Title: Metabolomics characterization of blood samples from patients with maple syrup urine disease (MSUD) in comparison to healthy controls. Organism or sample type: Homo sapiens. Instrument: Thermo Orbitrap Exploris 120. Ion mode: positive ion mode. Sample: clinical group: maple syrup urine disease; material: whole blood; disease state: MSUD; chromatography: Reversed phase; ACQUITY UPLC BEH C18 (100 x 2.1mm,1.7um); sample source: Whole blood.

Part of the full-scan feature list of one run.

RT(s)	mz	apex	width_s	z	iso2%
114	496.3399	8.8e5	17	-	-
114	375.2141	3.8e5	3	1	-
114	391.1882	2.9e5	3	-	-
114	251.1279	2.7e5	4	-	-
114	398.2901	2.7e5	5	-	-
114	328.2482	1.9e5	12	-	-
114	469.1623	1.5e5	2	-	-
114	431.2399	1.5e5	5	-	-
114	409.2575	1.3e5	4	-	-
114	183.9880	1.3e5	4	-	-
114	420.2744	1.2e5	3	-	-
114	239.2006	1.1e5	2	-	-
114	302.1751	1.1e5	2	-	-
114	167.1543	1.1e5	2	-	-
114	370.2587	4.7e5	6	1	-
114	423.2144	4.2e5	3	-	-
114	396.2744	3.1e5	5	-	-
114	464.2421	2.8e5	5	-	-
114	297.1333	2.0e5	4	-	-
114	431.2061	1.9e5	6	-	-
114	480.3086	1.8e5	11	-	-
114	279.1955	1.4e5	6	-	-
114	385.1676	1.4e5	4	-	-
114	267.1956	1.3e5	4	-	-
114	110.0227	1.3e5	2	-	-
114	458.3114	1.2e5	11	-	-
114	311.1853	3.4e5	4	-	-
114	371.3268	2.5e5	3	-	-
114	308.1257	2.1e5	6	-	-
114	449.2180	1.8e5	3	-	-
114	539.2940	1.3e5	3	-	-
114	442.3163	1.1e5	13	-	-
114	269.1384	1.1e5	2	-	-
114	327.0081	2.2e5	4	-	-
114	329.0053	2.2e5	4	-	-
114	779.5192	1.4e5	4	-	-
114	494.2876	1.3e5	4	-	-
115	568.3148	6.1e5	7	-	-
115	464.7434	1.8e5	4	-	-
115	559.3095	1.8e5	9	-	-
